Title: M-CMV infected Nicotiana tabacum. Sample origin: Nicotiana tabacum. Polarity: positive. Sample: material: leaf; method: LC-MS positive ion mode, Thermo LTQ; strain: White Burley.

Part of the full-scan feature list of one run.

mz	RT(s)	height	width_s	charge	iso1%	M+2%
598.2	305	2.3e4	3	-	-	-
400.6	305	2.3e4	2	-	-	-
300.4	305	2.2e4	6	-	-	-
713.6	305	1.7e4	4	-	-	-
603.4	305	1.5e4	3	1	44	-
766.3	305	1.5e4	3	-	-	-
401.4	305	1.4e4	6	-	-	-
250.1	305	3.8e4	2	-	-	-
397.2	305	2.7e4	2	-	-	-
699.3	305	1.6e4	4	-	-	-
451.4	305	1.4e4	5	-	-	-
788.1	305	1.1e4	9	-	-	-
349.3	306	2.9e4	5	-	-	-
659.5	306	2.8e4	3	-	-	-
445.5	306	1.2e4	8	-	-	-
165.0	306	3.1e4	24	-	-	-
221.2	306	1.9e4	5	-	-	-
294.5	306	1.8e4	2	-	-	-
780.3	306	1.8e4	3	-	-	-
736.8	306	1.6e4	2	-	-	-
567.6	306	1.5e4	2	-	-	-
243.2	306	1.5e4	3	-	-	-
380.2	306	1.5e4	5	-	-	-
238.2	306	1.4e4	4	-	-	-
504.4	306	1.1e4	4	-	-	-
507.6	306	1.1e4	7	-	-	-
346.4	306	4.5e4	3	-	-	-
320.2	306	2.8e4	2	-	-	-
710.6	306	1.9e4	3	-	-	-
233.2	306	1.7e4	19	-	-	-
509.5	306	1.5e4	4	1	54	-
262.2	306	1.4e4	4	-	-	-
396.4	306	1.3e4	2	-	-	-
525.4	306	1.2e4	6	-	-	-
367.4	307	6.3e4	2	1	30	-
715.6	307	3.9e4	3	1	61	-
315.2	307	3.8e4	3	-	-	-
614.8	307	2.6e4	3	-	-	-
711.2	307	2.1e4	2	-	-	-
674.6	307	2.0e4	3	-	-	-
255.2	307	1.8e4	5	-	-	-
680.8	307	1.8e4	2	-	-	-
709.4	307	1.3e4	4	-	-	-
883.7	307	1.3e4	8	-	-	-
259.3	307	1.2e4	4	-	-	-
441.4	307	5.5e4	2	1	28	-
312.6	307	5.1e4	3	-	-	-
254.2	307	3.0e4	2	-	-	-
653.8	307	2.2e4	3	-	-	-
698.5	307	1.7e4	7	-	-	-
854.3	307	1.5e4	8	-	-	-
745.7	308	6.3e4	2	1	35	-
855.0	308	2.4e4	3	-	-	-
867.8	308	1.9e4	6	-	-	-
657.0	308	1.5e4	3	-	-	-
684.5	308	1.3e4	2	-	-	-
440.6	308	6.0e4	3	-	-	-
253.2	308	5.0e4	2	-	-	-
231.1	308	3.8e4	2	-	-	-
502.3	308	3.7e4	3	1	37	-
446.3	308	2.4e4	2	-	-	-
780.8	308	2.4e4	3	-	-	-
415.3	308	2.3e4	3	-	-	-
813.7	308	1.8e4	2	-	-	-
760.9	308	1.7e4	5	-	-	-
749.1	308	1.6e4	3	-	-	-
489.4	308	1.5e4	2	-	-	-
461.5	308	1.4e4	5	-	-	-
866.0	308	1.3e4	3	-	-	-
217.0	308	6.9e4	2	-	-	-
239.2	308	6.8e4	2	-	-	-
335.4	308	4.7e4	2	-	-	-
673.4	308	4.5e4	4	-	-	-
657.5	308	4.4e4	2	1	52	-
668.2	308	2.7e4	3	-	-	-
653.2	308	2.6e4	2	-	-	-
794.4	308	1.9e4	5	-	-	-
799.5	308	1.9e4	1	1	60	-
475.3	308	1.8e4	2	-	-	-
656.5	308	1.7e4	3	-	-	-
530.7	308	1.7e4	4	-	-	-
352.4	308	1.5e4	6	-	-	-
419.3	308	1.5e4	8	-	-	-
414.4	308	1.2e4	10	-	-	-
929.1	308	1.2e4	4	-	-	-
664.0	308	1.2e4	3	-	-	-
372.4	309	5.5e4	2	-	-	-
665.1	309	1.5e4	3	1	63	-
771.5	309	1.2e4	3	1	78	-
789.4	309	1.2e4	4	-	-	-
639.6	309	7.0e4	2	-	-	-
417.3	309	5.6e4	2	-	-	-
416.3	309	5.3e4	2	-	-	-
418.2	309	3.3e4	1	-	-	-
612.2	309	3.2e4	2	1	55	-
617.4	309	3.0e4	3	1	35	25
780.6	309	3.0e4	6	1	63	-
256.3	309	2.0e4	2	-	-	-
422.5	309	1.9e4	1	-	-	-
423.4	309	1.9e4	2	-	-	-
